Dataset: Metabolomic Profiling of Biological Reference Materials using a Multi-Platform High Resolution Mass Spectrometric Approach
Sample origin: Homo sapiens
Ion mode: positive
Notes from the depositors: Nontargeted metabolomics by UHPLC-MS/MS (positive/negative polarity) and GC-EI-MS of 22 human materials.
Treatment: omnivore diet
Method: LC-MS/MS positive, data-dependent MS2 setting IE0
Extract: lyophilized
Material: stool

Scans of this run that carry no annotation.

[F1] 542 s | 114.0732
(55.055 2.0) (68.049 1.6) (71.029 1.4) (72.081 7.6) (72.937 78.3) (73.047 21.9) (79.021 1.5) (86.060 1.4) (90.948 49.2) (91.057 100.0) (93.037 1.7) (108.958 12.7) (109.068 1.6) (114.074 2.9)

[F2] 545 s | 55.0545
(51.023 2.1) (53.002 17.1) (53.039 39.0) (55.054 100.0)

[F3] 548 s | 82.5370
(53.003 5.8) (53.039 2.5) (54.944 2.2) (55.055 33.2) (56.965 3.7) (58.998 11.5) (59.999 2.7) (60.022 4.9) (62.024 3.1) (69.027 4.7) (71.029 100.0) (74.096 2.5) (77.008 11.4) (80.034 50.6) (80.057 2.4)

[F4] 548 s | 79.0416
(50.015 1.5) (51.023 1.3) (52.031 10.5) (52.960 0.7) (53.002 50.3) (53.039 2.6) (53.998 1.5) (54.010 2.3) (55.018 16.1) (56.965 38.7) (64.018 1.2) (67.510 11.4) (71.013 3.0) (76.515 12.8) (79.042 100.0)

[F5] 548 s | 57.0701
(53.002 100.0)

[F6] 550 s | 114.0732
(55.055 1.3) (61.011 1.2) (68.049 1.2) (71.029 6.1) (72.081 8.6) (72.937 77.2) (73.047 24.8) (79.021 2.2) (80.034 2.9) (81.000 1.5) (86.060 1.2) (90.948 53.9) (91.057 100.0) (93.037 2.4) (108.958 12.3) (109.068 1.3) (114.073 2.4)

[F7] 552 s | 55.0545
(51.023 2.0) (53.002 19.4) (53.039 37.1) (55.054 100.0)

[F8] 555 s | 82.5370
(53.002 4.8) (53.039 2.8) (55.054 23.7) (56.965 4.1) (58.013 1.9) (58.995 1.7) (58.998 10.7) (59.999 2.4) (60.022 6.1) (62.024 4.1) (69.027 2.8) (71.029 100.0) (77.008 13.0) (78.009 3.0) (80.034 41.4) (80.057 3.4)

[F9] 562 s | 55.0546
(51.023 1.2) (53.003 18.4) (53.039 38.3) (55.055 100.0)

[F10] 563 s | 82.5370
(53.002 6.1) (55.055 23.7) (58.998 11.5) (60.022 4.7) (62.017 2.2) (62.046 1.8) (69.027 2.5) (71.029 100.0) (77.008 9.5) (78.009 3.0) (80.034 42.5) (80.058 4.6)

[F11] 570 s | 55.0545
(51.023 1.9) (53.003 17.6) (53.039 38.5) (55.055 100.0)

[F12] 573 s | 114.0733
(55.055 1.2) (62.990 1.0) (68.050 1.3) (71.029 1.9) (72.081 7.4) (72.937 64.8) (73.047 22.0) (79.021 2.2) (81.000 1.7) (90.948 40.0) (91.001 1.1) (91.057 100.0) (93.037 2.6) (108.958 9.3) (109.068 1.3) (114.073 3.3)

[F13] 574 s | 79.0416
(50.016 1.2) (51.023 2.0) (52.031 8.0) (53.002 48.6) (53.039 1.7) (53.998 1.1) (54.010 1.7) (55.018 15.1) (56.965 30.9) (58.505 1.5) (67.510 10.1) (68.012 0.7) (71.012 1.3) (76.515 7.6) (79.042 100.0)

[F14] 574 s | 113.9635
(68.049 1.4) (71.029 5.7) (72.081 6.3) (72.937 60.5) (73.047 23.7) (75.026 1.3) (79.021 2.1) (80.034 2.8) (81.000 1.0) (90.948 36.5) (91.057 100.0) (93.037 2.7) (108.958 11.0) (109.068 1.2) (113.964 8.6)

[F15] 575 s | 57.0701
(53.003 100.0)

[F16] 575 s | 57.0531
(53.002 1.9) (57.053 100.0)

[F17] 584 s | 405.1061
(133.065 30.9) (214.047 100.0) (271.095 77.3) (273.194 16.9) (289.106 23.1) (351.121 18.3) (353.135 47.8) (361.108 18.8) (379.114 20.0) (387.081 31.5)

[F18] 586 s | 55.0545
(51.023 1.2) (53.002 18.8) (53.039 39.5) (55.055 100.0)

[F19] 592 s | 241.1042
(174.881 2.5) (201.818 3.1) (241.104 100.0)

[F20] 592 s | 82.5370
(53.002 3.5) (55.018 3.7) (55.054 28.0) (56.965 5.6) (58.998 16.0) (59.049 2.2) (59.999 3.5) (60.022 7.4) (62.024 2.7) (69.027 2.7) (71.029 100.0) (77.008 12.8) (78.009 2.9) (80.034 44.5) (80.058 6.1)

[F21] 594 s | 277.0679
(59.958 3.5) (120.080 8.4) (145.101 5.2) (166.086 6.8) (192.962 5.4) (231.112 8.3) (235.169 10.8) (277.067 100.0)

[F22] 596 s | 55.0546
(51.023 2.0) (53.003 15.4) (53.039 36.1) (55.055 100.0)

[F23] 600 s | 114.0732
(55.055 1.4) (61.011 1.3) (71.029 2.5) (72.081 5.2) (72.937 44.0) (73.047 24.0) (75.026 1.1) (79.021 1.6) (80.034 1.5) (81.000 1.5) (90.948 29.5) (91.057 100.0) (93.037 2.5) (108.958 7.5) (109.068 1.6) (114.074 2.0)

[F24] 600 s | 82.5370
(53.003 4.2) (55.018 2.1) (55.055 48.3) (56.965 4.6) (58.998 9.4) (59.999 2.7) (60.022 5.6) (71.029 100.0) (74.097 3.6) (77.008 10.4) (78.009 2.5) (80.034 53.8) (80.057 3.5)

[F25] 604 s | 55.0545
(51.023 1.9) (51.062 0.8) (53.003 15.7) (53.039 42.3) (55.055 100.0)

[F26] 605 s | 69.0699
(53.003 100.0) (69.070 32.0)

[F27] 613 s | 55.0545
(51.023 1.2) (53.003 17.2) (53.039 37.2) (55.055 100.0)

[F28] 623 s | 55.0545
(51.023 1.5) (52.898 0.7) (53.003 16.1) (53.039 36.6) (55.055 100.0)

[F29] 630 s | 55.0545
(51.023 1.3) (53.002 17.2) (53.039 37.2) (55.055 100.0)

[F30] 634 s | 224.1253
(70.986 2.9) (92.079 3.9) (156.998 3.7) (199.045 4.7) (224.125 100.0)

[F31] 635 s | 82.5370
(53.003 4.2) (53.039 2.2) (55.054 24.3) (56.965 7.8) (57.946 1.7) (58.998 13.2) (59.001 2.0) (59.999 2.5) (60.022 5.1) (61.028 2.0) (69.027 2.5) (71.029 100.0) (73.065 2.1) (77.008 12.0) (80.034 39.5) (80.058 7.0)

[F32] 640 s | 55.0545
(51.023 1.2) (53.003 17.5) (53.039 34.6) (55.054 100.0)

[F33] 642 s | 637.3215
(56.915 1.2) (343.164 30.3) (344.172 100.0) (468.249 3.1) (469.256 28.2) (512.238 21.0) (637.322 83.0)

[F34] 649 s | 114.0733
(62.990 1.1) (71.029 4.1) (72.081 5.1) (72.937 29.1) (73.047 23.2) (79.021 1.9) (80.034 2.0) (81.000 1.1) (90.948 18.9) (91.057 100.0) (93.037 2.3) (108.958 5.1) (109.068 1.2) (114.074 2.4)

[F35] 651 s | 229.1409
(70.077 2.5) (229.141 100.0)

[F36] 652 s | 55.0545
(51.023 2.0) (53.002 18.2) (53.039 39.9) (55.055 100.0)

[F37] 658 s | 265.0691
(57.040 3.0) (122.071 5.0) (145.102 3.5) (179.072 3.4) (205.086 4.0) (265.069 100.0)

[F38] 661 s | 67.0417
(53.003 27.5) (61.800 17.2) (64.669 18.3) (65.039 100.0)

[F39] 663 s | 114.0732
(55.055 1.9) (61.011 1.1) (68.050 2.2) (71.029 7.8) (72.081 9.2) (72.937 51.4) (73.047 24.2) (75.026 1.0) (79.021 1.9) (80.034 2.8) (81.000 1.5) (86.060 1.3) (90.948 30.3) (91.001 1.6) (91.057 100.0) (93.036 2.1) (108.958 9.1) (109.068 1.6)

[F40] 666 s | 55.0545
(51.023 0.8) (53.003 16.2) (53.039 39.5) (55.055 100.0)

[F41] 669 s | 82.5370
(53.003 4.3) (55.055 39.4) (56.965 9.7) (58.998 11.5) (59.999 3.2) (60.022 7.5) (71.029 100.0) (77.008 14.6) (80.034 41.8) (80.058 3.4)

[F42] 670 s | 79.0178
(50.015 3.6) (51.023 4.3) (52.031 17.7) (53.003 100.0) (53.039 4.2) (53.998 2.2) (54.010 3.7) (55.018 32.3) (56.965 42.5) (64.018 2.7) (67.510 6.3) (68.997 1.7) (70.088 1.8) (71.013 4.5) (76.515 11.8) (79.021 1.9)

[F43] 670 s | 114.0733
(55.054 2.4) (68.050 1.3) (71.029 8.8) (72.081 10.5) (72.937 55.5) (73.047 25.5) (79.021 2.1) (80.034 4.1) (86.060 1.4) (86.071 1.1) (90.948 36.7) (91.001 1.8) (91.057 100.0) (93.036 2.0) (108.958 10.3) (109.068 1.3)

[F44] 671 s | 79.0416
(50.015 1.9) (51.023 2.1) (52.018 1.2) (52.031 8.2) (53.003 45.7) (53.039 2.3) (53.998 1.3) (54.010 2.0) (55.018 17.3) (56.965 19.9) (60.021 0.8) (64.018 0.8) (67.510 4.8) (71.013 2.3) (76.515 3.9) (79.042 100.0)

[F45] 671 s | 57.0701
(53.003 100.0)

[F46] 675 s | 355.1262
(150.841 2.7) (270.922 2.6) (279.110 27.9) (323.100 100.0) (327.123 4.0) (355.123 67.0)

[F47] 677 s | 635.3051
(343.128 16.5) (492.215 1.1) (510.223 100.0) (635.306 44.0)

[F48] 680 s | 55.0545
(51.023 1.3) (53.003 18.0) (53.039 37.3) (55.055 100.0)

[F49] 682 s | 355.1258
(82.874 1.1) (92.081 1.6) (141.814 1.1) (271.095 7.1) (277.082 2.7) (279.110 26.6) (281.080 5.5) (285.112 1.4) (295.094 1.7) (297.120 3.7) (309.111 4.6) (311.124 1.6) (313.106 38.1) (323.100 100.0) (323.131 1.2) (337.105 1.8)

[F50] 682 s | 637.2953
(52.024 1.4) (56.912 4.9) (92.079 2.0) (212.065 2.1) (224.065 3.3) (293.153 1.6) (343.138 2.6) (344.146 2.2) (345.154 10.3) (387.127 3.3) (388.136 18.3) (389.144 27.8) (466.231 1.8) (468.222 26.3) (470.239 4.5) (512.154 2.2) (512.212 100.0) (513.222 9.3) (514.227 23.3) (593.309 9.7) (637.296 99.7)

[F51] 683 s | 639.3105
(71.034 2.9) (84.114 1.1) (115.151 1.1) (212.066 2.5) (224.066 4.0) (337.150 1.9) (345.153 18.6) (371.160 1.1) (389.144 50.4) (470.237 22.2) (501.758 1.2) (514.228 100.0) (514.308 1.9) (595.326 7.6) (599.363 1.4) (637.313 2.3) (639.311 53.8)
